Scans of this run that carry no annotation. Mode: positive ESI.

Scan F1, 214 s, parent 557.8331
 Peak m/z  Relative
===================
  82.9438        12
  87.0439        12
  89.0585        58
 133.0848        92
 134.0884        14
 166.0905        23
 177.1119        40
 188.1054        14
 210.1153        40
 220.0972        13
 221.1381        27
 232.1267        37
 254.1373        21
 276.1548        52
 298.1681        18
 408.2334        12
 505.2931        17
 528.3142        10
 537.9475        10
 538.8285        16
 546.8494        44
 547.3443        43
 549.3193       100
 549.7786        14
 549.8204        42
 550.3181        23
 555.3473        19
 557.8326        88

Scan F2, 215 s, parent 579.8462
 Peak m/z  Relative
===================
  89.0591        28
 102.0647        13
 107.0677        21
 117.0906        21
 133.0854       100
 144.0791        14
 177.1114        66
 188.0991        18
 210.1140        66
 221.1429        24
 232.1340        13
 295.6915        18
 307.0521        13
 307.6730        14
 313.1928        14
 337.1587        14
 488.2448        14
 560.3282        22
 568.8649        14
 569.3777        16
 570.3707        18
 571.2548        14
 571.3368        71
 571.8403        44
 572.3426        13
 572.8312        19
 577.8185        21
 579.8525        83

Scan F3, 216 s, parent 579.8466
 Peak m/z  Relative
===================
  80.0559        14
  89.0577        81
 133.0852       100
 163.1310        23
 166.0911        26
 177.1117        70
 184.1726        13
 188.1051        34
 193.0507        25
 195.0965        18
 210.1121        33
 232.1276        21
 254.1430        30
 360.0232        16
 364.6830        18
 397.2453        17
 527.3070        19
 566.3813        13
 568.8492        32
 569.3580        18
 571.3305        47
 571.8370        60
 572.3506        20
 572.8431        22
 577.2968        16
 577.3389        19
 577.8253        20
 579.8499        74

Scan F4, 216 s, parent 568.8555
 Peak m/z  Relative
===================
  87.0468         9
  89.0584       100
 124.0793         9
 133.0854        83
 144.0755        16
 175.0967         9
 177.1093        61
 206.0827         8
 209.1084         8
 210.1150        37
 221.1433        14
 239.1517        10
 276.1272         8
 276.1530        12
 283.1769         8
 295.6834         9
 298.1760        15
 309.1909        11
 327.1977        11
 343.0103        10
 358.1426         9
 371.2266         8
 420.0272         9
 560.3408        11
 560.8491        14
 562.3050         8
 566.3163         9
 567.2943        30

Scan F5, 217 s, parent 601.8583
 Peak m/z  Relative
===================
  89.0586        37
 117.0928        11
 133.0877        29
 144.0795        12
 156.1055        12
 177.1141        16
 185.0612        11
 210.1105        12
 221.1430        21
 232.1242        10
 239.1520        16
 254.1403        26
 263.0186        12
 274.6949        12
 276.1510        19
 295.6948        12
 349.2042        13
 361.7442        11
 508.2770        11
 516.0011        10
 525.2842        11
 583.3691        14
 591.8712        15
 593.3607        33
 593.8371        39
 599.3811        23
 599.8829        13
 601.8563       100

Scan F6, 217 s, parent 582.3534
 Peak m/z  Relative
===================
  80.0536        16
  87.0405        20
  89.0593        61
 117.0891        10
 124.0800        28
 133.0832       100
 134.0856        25
 177.1129        61
 178.1167        12
 199.1227        49
 208.1287        10
 221.1372        44
 243.0941         9
 243.1495        12
 244.1534        16
 245.1397        15
 254.1378         9
 265.1634        36
 287.1781         9
 320.1881        10
 353.2169        12
 494.6626        10
 523.0671        10
 549.3726         9
 571.8264        10
 579.3153        19
 579.8382        29
 580.3510        21

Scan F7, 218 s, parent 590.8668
 Peak m/z  Relative
===================
  81.0670        10
  89.0582        90
 133.0856       100
 155.0728        18
 155.0995        10
 166.0888        10
 168.1091        10
 177.1124        98
 188.1013        22
 197.1186        10
 210.1219        24
 221.1367        52
 232.1353        12
 243.1477        32
 254.1390        30
 276.1539        11
 287.1938        12
 295.6830        12
 405.9221        14
 417.7475        11
 447.2710        11
 498.7658        11
 564.7750        13
 578.6393        12
 582.3445        11
 582.6652        17
 587.3370        11
 589.3051        46

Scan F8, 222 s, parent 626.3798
 Peak m/z  Relative
===================
  80.0525         3
  89.0573         9
 102.0657         4
 133.0846        11
 177.1133         7
 178.1157         3
 221.1382         4
 227.9233         3
 243.9406         3
 245.9370         5
 246.9189         5
 265.1702         3
 301.1568         3
 309.9537         4
 311.9610         4
 330.9618         3
 393.9671         3
 477.0049         3
 484.2436         3
 540.0027         3
 541.0084        12
 610.3398         3
 615.3564         3
 622.0261         5
 622.9665         4
 623.0342       100
 623.3060         3
 624.0320        34

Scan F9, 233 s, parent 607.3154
 Peak m/z  Relative
===================
 146.0920         7
 159.0666         6
 168.0958         5
 170.1033         6
 171.1196         5
 180.1024        33
 211.1180         6
 242.1369         5
 257.1246        15
 287.8758         6
 301.1615         7
 303.1320        21
 315.1301         9
 317.1523        28
 317.1814         8
 325.0772         5
 369.0810         6
 377.1512         5
 409.1773         6
 433.2155         6
 446.1931         5
 451.2367         6
 478.9932         5
 480.8722         8
 595.1769         7
 604.3751        10
 604.8967         5
 607.3235       100

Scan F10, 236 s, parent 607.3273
 Peak m/z  Relative
===================
  87.0423         4
 130.0680         3
 138.0887         3
 173.0655         2
 178.0805         4
 180.1024        14
 181.1120         3
 215.1281         7
 216.1266         5
 217.1042         4
 257.1363         3
 258.1374         3
 285.1184         3
 291.1678         3
 301.1535         5
 303.1306        11
 303.1679         4
 317.1524         6
 319.1693         5
 326.0856         4
 411.2729         3
 419.2330         7
 495.0222         2
 590.2659         3
 592.3443         3
 604.3805         6
 605.3130         5
 607.3307       100

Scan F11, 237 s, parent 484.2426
 Peak m/z  Relative
===================
 121.0697        11
 133.0959         8
 135.0771         6
 164.0682         6
 167.0942         9
 193.2011         7
 226.1048        10
 258.1338        14
 262.9376         7
 265.1602         7
 270.1480         8
 271.1396        30
 272.1385         6
 289.1407         8
 314.1743         7
 331.1635        12
 332.1657         6
 351.2278         7
 359.1615       100
 360.1652        28
 361.1676         8
 428.5270         6
 441.1714         6
 444.3319         8
 474.6749         7
 477.7040         7
 481.2387         8
 484.2361        51

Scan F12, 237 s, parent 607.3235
 Peak m/z  Relative
===================
  89.0573        10
 102.0687         7
 133.0843        18
 180.1002        23
 184.1767         9
 192.0720         7
 229.1304        13
 241.1333         8
 245.1518         7
 257.1259        17
 261.1353         7
 273.1614        11
 285.1223         7
 301.1591        26
 303.1366        20
 303.1724         7
 315.1235         7
 317.1536        10
 319.1623        10
 358.1779         7
 373.9592         8
 467.2419         7
 468.2539        13
 472.2532         7
 482.2364         7
 558.3785         7
 597.2135         8
 607.3322       100

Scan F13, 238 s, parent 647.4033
 Peak m/z  Relative
===================
  89.0614         6
 123.1183         6
 125.0957         7
 152.0689         5
 177.1160        15
 180.1064         6
 215.1266       100
 216.1292         9
 221.1403        10
 241.1420        15
 259.1512        22
 265.0583         8
 292.1640         6
 303.1801        33
 304.1920         5
 317.7072         6
 347.2097        10
 365.1551         6
 387.1004         7
 399.2140         5
 491.6940         7
 521.7194         6
 525.3057         6
 611.3633        14
 629.3759        19
 644.0148        14
 645.3755         9
 647.4047        41

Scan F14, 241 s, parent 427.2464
 Peak m/z  Relative
===================
 120.9894         8
 125.0812         8
 137.0665         8
 146.0241         7
 182.1179         7
 183.0324         7
 197.1499         7
 206.0833         7
 214.0662         7
 219.1373         9
 223.0946         7
 227.1080         8
 242.2837         8
 251.1785         6
 253.1569         6
 288.1526         8
 301.1553         7
 371.2227         8
 373.0888         7
 375.0160         9
 391.2435         8
 395.0774         7
 395.1238        10
 408.1975         7
 411.2854         8
 425.1823         8
 425.2420        15
 427.2468       100

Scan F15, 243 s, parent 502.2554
 Peak m/z  Relative
===================
  89.0632         9
 131.0669        11
 133.0848        12
 144.1014         5
 151.1066         6
 173.0983         6
 173.1306         6
 177.1145         7
 180.1001         6
 201.1598         5
 223.1066         7
 239.1246         9
 253.1888         5
 285.1198         7
 299.1415         7
 332.2179         6
 345.1058         6
 345.1429       100
 346.1500        11
 347.1472        11
 357.1720         5
 363.1511         5
 364.6964         5
 442.7088         5
 445.3402         5
 478.1913         7
 487.3387         6
 502.2494        22

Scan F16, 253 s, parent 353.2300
 Peak m/z  Relative
===================
 135.1233        12
 152.1203        11
 172.0095         8
 178.0725         8
 195.1014        10
 203.0119         9
 210.1550         9
 215.0563         9
 221.1549         8
 230.1657         9
 233.0934         9
 236.1677        13
 243.0853        10
 264.0916         8
 286.1718        10
 287.1127        14
 291.0499         9
 305.1299        23
 306.2022        11
 307.2000         7
 310.0920        10
 333.0599        11
 348.0110        10
 348.0662         9
 351.1522         9
 351.2147        21
 351.2484         9
 353.2286       100

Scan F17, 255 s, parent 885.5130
 Peak m/z  Relative
===================
 133.0970        11
 155.0687        12
 189.1859        11
 199.1582        16
 203.8441        12
 209.0313        12
 269.9609        14
 273.1460         9
 281.1483         9
 293.2122        10
 309.0954        10
 321.1545        12
 333.2118        11
 343.1680        36
 383.0677        11
 393.0043         9
 409.2672        11
 467.1953        13
 510.2538        17
 561.3480        11
 634.3174        10
 635.3409        28
 642.4000        14
 677.3168        11
 760.4239        23
 882.5906        12
 883.5065        26
 885.5082       100

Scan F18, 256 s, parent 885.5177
 Peak m/z  Relative
===================
  99.0437         8
 173.0884         7
 195.1230         8
 262.1533         8
 332.1661         9
 343.1652        46
 359.1581         8
 391.2278         9
 392.2420         8
 415.2568         7
 437.2187         8
 459.2608         8
 462.2718         8
 467.2417         7
 510.2508        24
 545.1112         7
 577.1511         8
 606.5156        11
 635.3433        37
 636.3447        11
 685.3105         8
 757.3434         8
 759.4222         8
 760.4283        26
 761.4257        20
 856.2076         8
 883.4980        43
 885.5113       100

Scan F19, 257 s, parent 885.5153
 Peak m/z  Relative
===================
 155.0706         6
 236.0868         5
 331.3907         5
 343.1619        23
 370.1128         5
 377.2343         5
 453.2969         6
 509.2412         6
 510.2612         9
 511.2697        12
 535.2609         6
 536.0954         6
 635.3436        21
 636.3564         7
 642.4159         6
 686.4209         6
 716.9341         6
 759.4352         5
 760.4323        19
 761.4263         9
 762.4361         6
 769.3961         5
 809.8633         7
 812.6774         9
 816.3488         7
 835.7781         7
 883.5026        31
 885.5124       100

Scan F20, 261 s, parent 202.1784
 Peak m/z  Relative
===================
  79.0129         6
  87.0652         4
  95.0841         5
 138.1314         6
 141.9321         4
 159.9464         3
 174.1830        26
 182.9229         7
 182.9607         4
 184.1736         9
 202.1796       100

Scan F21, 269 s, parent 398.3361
 Peak m/z  Relative
===================
  89.0580         3
  97.0670         4
 109.0643         3
 120.0824         3
 131.0828         2
 131.9730         2
 133.0950         4
 152.9516         3
 163.0052         3
 201.1307         3
 215.1282         4
 219.0625         4
 243.1363         3
 246.8699         3
 252.0901         3
 299.1562         3
 311.3646         3
 337.1102         3
 339.3185         4
 341.3260         3
 358.2316         4
 366.8209         3
 377.0160         3
 383.3239         4
 396.1628         2
 396.2521         3
 396.3217         4
 398.3374       100

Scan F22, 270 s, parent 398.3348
 Peak m/z  Relative
===================
  87.0427        66
 111.0797        50
 115.9552        70
 131.0500        61
 133.9710        75
 149.1368        77
 153.0514        66
 171.1204        80
 193.1194        52
 194.1237        57
 195.0607        57
 206.1934        59
 222.1101        50
 225.9328        52
 235.1904        57
 237.1588        55
 257.0992        52
 270.1695        66
 283.1072        89
 301.2498       100
 315.9878        68
 336.9186        89
 343.1188        77
 366.9919        52
 369.0000        59
 376.9962        55
 381.2343        52
 388.7194       100

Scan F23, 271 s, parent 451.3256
 Peak m/z  Relative
===================
  83.0842         7
 133.1045         7
 137.1378         5
 142.0769         6
 151.1071         5
 177.1323         4
 196.1213         8
 205.1378         5
 215.1439         4
 215.1803         7
 218.1608         5
 227.1738         6
 229.1647         5
 230.1641         4
 237.2516         5
 238.1462         4
 243.1737         9
 321.2558        10
 339.2677        13
 341.2873         5
 392.3223         7
 414.2990       100
 415.1585         4
 415.3056        18
 416.3127        11
 432.3078        20
 433.3254        10
 449.3327         7

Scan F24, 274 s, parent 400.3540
 Peak m/z  Relative
===================
  95.0839         2
 105.0684         3
 133.9686         1
 156.1124         2
 159.1117         2
 173.1056         3
 205.9515         2
 207.1058         2
 215.0673         3
 244.9196         2
 289.7552         4
 312.2006         2
 315.9830         2
 329.2442         2
 332.9426         2
 343.1734         2
 378.0034         2
 381.2804         2
 381.9961         3
 383.3189         2
 384.2578         2
 397.2436         2
 398.1791         4
 398.2603         4
 398.3409       100
 400.3533        30

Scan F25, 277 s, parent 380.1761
 Peak m/z  Relative
===================
  80.0579        19
  83.0474        17
 107.0884        20
 120.0793        17
 121.0994        37
 125.0160        20
 126.0890        26
 134.0292        17
 172.1156        16
 177.1306        29
 197.1357        16
 208.1105        23
 223.1698        23
 237.1516        46
 241.1434        47
 265.0926        20
 279.1023        22
 285.9506        16
 319.1212        23
 319.1502        66
 320.0571        29
 320.1599        17
 327.1082        18
 339.1039        16
 343.2735        17
 376.8481        16
 378.3315        16
 380.1809       100

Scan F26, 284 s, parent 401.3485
 Peak m/z  Relative
===================
 119.0835        29
 161.1296        37
 175.1471        40
 179.0863        40
 183.8350        31
 189.0492        41
 199.1438        53
 201.0425        32
 252.1450        38
 258.0798        56
 259.0961        62
 277.0981        38
 287.9506        43
 299.0928        76
 300.0835        41
 331.9571        35
 345.2603        32
 358.0042        49
 360.1202        44
 362.1276        40
 366.9969        65
 377.9918        49
 379.2004        40
 398.3394        62
 399.2283        50
 399.2694       100
 399.3435        84
 399.7417        53

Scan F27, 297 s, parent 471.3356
 Peak m/z  Relative
===================
  89.0586         3
 133.0853         3
 171.1372       100
 172.1406        10
 177.1115         1
 453.3049        19
 454.3084         7
 469.2020         2
 471.3326         3

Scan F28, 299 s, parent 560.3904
 Peak m/z  Relative
===================
  89.0591         4
 127.1106         1
 133.0850         5
 171.1373       100
 172.1411        13
 177.1123         3
 221.1396         1
 303.2118         1
 419.2198         1
 541.3569        19
 542.3647         6
 543.3735         1
 558.3853        33
 560.3842         2

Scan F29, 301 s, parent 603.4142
 Peak m/z  Relative
===================
  89.0587         4
 133.0847         7
 171.1375       100
 172.1407        12
 177.1120         4
 215.1635         1
 221.1371         1
 303.2161         1
 541.3497         1
 585.3848        25
 586.3903         8
 587.3915         2
 603.4144        24

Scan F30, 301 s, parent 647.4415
 Peak m/z  Relative
===================
  89.0592         9
 133.0841         6
 171.1372       100
 172.1402        10
 177.1116         4
 215.1666         2
 507.2782         2
 629.4105        17
 630.4147         4
 647.4404        19

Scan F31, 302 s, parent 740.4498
 Peak m/z  Relative
===================
 171.1349         2
 595.3313         5
 737.4924         2
 740.4490       100

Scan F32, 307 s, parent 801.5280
 Peak m/z  Relative
===================
 309.2577         1
 355.2680         1
 373.2692         2
 391.2843         6
 392.2870         2
 406.2952         1
 408.3098         2
 411.2502       100
 412.2540        22
 413.2656        45
 414.2698        10
 415.2761         1
 429.2610         1
 431.2775         1
 799.5124         5
 801.5278         5

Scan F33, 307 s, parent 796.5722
 Peak m/z  Relative
===================
 147.1147         1
 309.2573         2
 325.2511         6
 326.2537         2
 353.2478         3
 355.2631         2
 356.2632         1
 371.2578        17
 372.2601         5
 373.2729         4
 389.2686        12
 390.2733         4
 391.2831         7
 392.2895         1
 406.2946        21
 407.2956         5
 408.3095         4
 411.2501       100
 412.2541        21
 413.2647        15
 414.2739         1
 429.2648         2

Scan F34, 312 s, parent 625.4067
 Peak m/z  Relative
===================
 204.9748         1
 243.9380         2
 245.9364         5
 246.9222         2
 247.9321         2
 267.9405         2
 287.9495         2
 288.9321         2
 289.9435         2
 290.9309         2
 329.9549         1
 331.9542         2
 349.9599         2
 351.9594         2
 353.9554         1
 393.9694         3
 411.2500        18
 412.2540         4
 413.9768         2
 415.9735         1
 455.9876         2
 475.9929         3
 477.9855         3
 540.0021         8
 541.0065         2
 558.0166         4
 622.0283       100
 623.0323        27

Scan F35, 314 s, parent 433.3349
 Peak m/z  Relative
===================
  89.0543         8
 119.0846       100
 120.0927        12
 121.1025        14
 129.0499         8
 135.0534         9
 135.0782        25
 143.0128        23
 147.1185         9
 199.1090         8
 205.1026        10
 218.9807         8
 235.0038         8
 258.9962        12
 275.2115         9
 321.2490         8
 340.2718         9
 351.1277        16
 369.1565        10
 389.1073         8
 397.3097        10
 405.1652        34
 414.3250        10
 415.2098        47
 416.3149        13
 423.1670        22
 428.1857        16
 431.3170        18

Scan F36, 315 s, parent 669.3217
 Peak m/z  Relative
===================
 126.0596         8
 175.0744         7
 181.0901         9
 260.8070         8
 305.2011        10
 336.2147         8
 357.1487       100
 358.1429         8
 376.1567         7
 385.1088         7
 407.9142        12
 477.3182         7
 489.3414        10
 501.1310         8
 522.0689         8
 526.1285        19
 548.1481         8
 554.3734         9
 573.3541         9
 593.1306         7
 649.2079        10
 650.2195        19
 652.2267        17
 653.2004         8
 654.0060         7
 667.2123         7
 667.3461        10
 669.3160        16

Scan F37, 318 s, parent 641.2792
 Peak m/z  Relative
===================
 142.0811         7
 159.1152         7
 184.1172         7
 185.1296         7
 199.1463        26
 253.2155         7
 259.1705         9
 260.1764         9
 288.0373         7
 300.1955         7
 321.2531         9
 357.1428        13
 374.1354         7
 461.2133        22
 506.2807         8
 521.2407        16
 522.2812         7
 543.3049         7
 553.0367         9
 579.2859        11
 580.2791         9
 581.2422         9
 582.2553         9
 612.6658        11
 629.3317         9
 639.2979        60
 639.3757         8
 641.2726       100

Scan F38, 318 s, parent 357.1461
 Peak m/z  Relative
===================
  85.0974         6
  95.0836         5
 136.0772         5
 163.1115         5
 167.1235         6
 172.1184         4
 185.0269         5
 199.0792         7
 202.1672         4
 212.1490         5
 217.1235         5
 231.1309         5
 247.0816         5
 253.1612         5
 261.2370         9
 269.1854         4
 289.1467         5
 296.1714         6
 309.2053         5
 314.1887         5
 323.2437         4
 331.1801         6
 334.1938         5
 337.2675         9
 339.1903         6
 342.2652         4
 355.2747         4
 357.1464       100

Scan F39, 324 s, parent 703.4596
 Peak m/z  Relative
===================
 144.0835         8
 163.1510         9
 183.1144         7
 213.1660         9
 225.1618         9
 235.1684        12
 245.1993         6
 247.1700         8
 261.1859        13
 269.2073         8
 281.1855         9
 307.2058         7
 313.2473         6
 319.2389         8
 337.2526        35
 339.2696         6
 345.2064         9
 355.2629        74
 356.2684        22
 357.1460        15
 357.2784        55
 371.1592        13
 373.2759       100
 374.2780        19
 375.2986        11
 567.3260         6
 641.3317         8
 701.3953         9

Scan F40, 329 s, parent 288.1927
 Peak m/z  Relative
===================
 116.0504         5
 117.0686         4
 129.0531         4
 158.0600         7
 159.0677        31
 162.0533         3
 173.0833         3
 175.0655         3
 175.1362         3
 176.0643         3
 186.0629         3
 186.0896        12
 215.1383         3
 218.7779         3
 223.1105         3
 240.9830         3
 269.2083         3
 270.1852         6
 286.3105         4
 288.1960       100

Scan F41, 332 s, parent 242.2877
 Peak m/z  Relative
===================
  83.0811         2
  85.0866         3
  85.0995         4
  86.0598         4
  94.9892         4
  95.0835         5
  97.0998         3
  99.1188         3
 107.0826         4
 137.0957         2
 179.1539         4
 189.1605         3
 207.1784        12
 224.1355         4
 225.1155         2
 225.1817         2
 242.2838       100

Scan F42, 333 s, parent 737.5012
 Peak m/z  Relative
===================
 110.0676         3
 201.1381         3
 240.1487         3
 250.9780         3
 273.1808         3
 281.2230         2
 298.1848         2
 330.7376         3
 371.1554         4
 393.2198         2
 405.1664         5
 413.2558         3
 430.2605         4
 437.2226         3
 464.2756         3
 510.8641         3
 537.2599         3
 588.2586         2
 679.2943         4
 699.0000         3
 716.3590         3
 717.3104         3
 721.4108         3
 733.4818         3
 734.4757         5
 735.3062         3
 735.4830         3
 737.5063       100

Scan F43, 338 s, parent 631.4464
 Peak m/z  Relative
===================
  89.0591         5
 133.0855         7
 177.1122         2
 199.1685       100
 200.1721        13
 243.1963         1
 463.2542         1
 613.4161        12
 614.4201         4
 615.4203         1
 631.4460        16

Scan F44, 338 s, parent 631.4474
 Peak m/z  Relative
===================
  87.0434         1
  89.0582         5
 133.0852         5
 177.1131         1
 199.1684       100
 200.1722        12
 201.1738         1
 463.2507         1
 613.4162        12
 614.4153         6
 631.4448        19

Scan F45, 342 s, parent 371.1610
 Peak m/z  Relative
===================
 135.0802         6
 160.0157         5
 175.1082         4
 179.1435        17
 203.1780         6
 207.1781         7
 215.1350         3
 231.0821         4
 282.1341         4
 311.2154         6
 328.2074         6
 346.2103         5
 346.2851         4
 347.2038         5
 352.2363         4
 353.2538         3
 369.2135         5
 369.2609         3
 369.3132         6
 371.1628       100

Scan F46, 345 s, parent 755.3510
 Peak m/z  Relative
===================
 118.0777        13
 131.0712        11
 168.1659         9
 171.1102        11
 172.1116        13
 210.1190        10
 212.1464         9
 219.1461        15
 371.1675        10
 455.2245        17
 511.2811        12
 513.2637        20
 513.2955        15
 554.8625         9
 558.0057         9
 574.3120         9
 575.2715        18
 633.3287        14
 647.8762        10
 677.4065        10
 695.2870        10
 695.3236        13
 751.3561        11
 752.3529        16
 752.4103        14
 753.3678        46
 753.4355        11
 755.3460       100

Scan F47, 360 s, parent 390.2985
 Peak m/z  Relative
===================
  81.0641        12
  93.0575        10
  95.0878         7
 109.0777         7
 135.1170         6
 147.1136        11
 163.1022         7
 177.0924         9
 183.1151         7
 201.1557         6
 211.1084         9
 215.1775         6
 218.2006         7
 244.1938         9
 255.1532         6
 271.2329         9
 311.8429        11
 341.2137         7
 353.2672         6
 354.2531         8
 354.2812        16
 357.2818        18
 358.0187        12
 371.1475         6
 371.2371         6
 372.2896         6
 388.2559         8
 390.2956       100

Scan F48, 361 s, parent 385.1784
 Peak m/z  Relative
===================
 109.0967         6
 112.1221         9
 133.0635         4
 143.0793        10
 165.0916         7
 177.1261         6
 203.1819         9
 234.9214         5
 239.0929         5
 257.1240         9
 283.1685         6
 298.1504         7
 322.3159         5
 329.1136         5
 359.2005         5
 383.1806         5
 383.2422        10
 385.1787       100

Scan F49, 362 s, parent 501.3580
 Peak m/z  Relative
===================
 110.1015         4
 154.0582         4
 161.1223         4
 177.1058         4
 178.1166         5
 190.1189         5
 199.1711         8
 240.9834         6
 241.9910         4
 245.2373         4
 261.2200         7
 282.1715         4
 303.1577         4
 307.2087         6
 385.1278         4
 407.2056         4
 415.1762         8
 416.2444         4
 433.1929         6
 438.2488         8
 439.2311         4
 442.2753         5
 446.2810         6
 446.3496         5
 456.1935         5
 457.2981         4
 499.3454         7
 501.3520       100

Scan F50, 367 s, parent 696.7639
 Peak m/z  Relative
===================
  85.1019        16
  89.0607        23
 102.0720        19
 133.0841        74
 139.0733        17
 144.0773        15
 166.0878        28
 171.1207        19
 185.1346        19
 227.1924        19
 255.2117        21
 256.2097        23
 323.8391        25
 333.2177        17
 363.1686        15
 397.2424        25
 397.2783        17
 451.2233        24
 457.2551        16
 493.2597        18
 517.2756        41
 577.3068        26
 635.3352        24
 637.3230       100
 638.3295        33
 694.7711        39
 695.1046        40
 696.7654        56

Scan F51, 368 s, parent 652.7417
 Peak m/z  Relative
===================
  80.0545        18
  89.0583        69
 117.0883        14
 121.0623        20
 127.1475        18
 131.0699        16
 133.0838        95
 144.0741        16
 165.0875        14
 166.0895        27
 177.1113        32
 188.1005        18
 199.1274        14
 210.1178        16
 221.1380        15
 247.2021        28
 255.2329        13
 355.2318        14
 451.2267        16
 495.2541        18
 496.2549        15
 569.3085        13
 645.4044        16
 646.7280        28
 647.0585        15
 650.7541        32
 651.0875        46
 652.7367       100

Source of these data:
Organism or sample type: Homo sapiens
MS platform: maXis
Study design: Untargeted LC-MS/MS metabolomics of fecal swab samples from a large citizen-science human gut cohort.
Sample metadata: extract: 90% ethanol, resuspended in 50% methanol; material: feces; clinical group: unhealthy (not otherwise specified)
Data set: AmericanGut3K dataset
MassIVE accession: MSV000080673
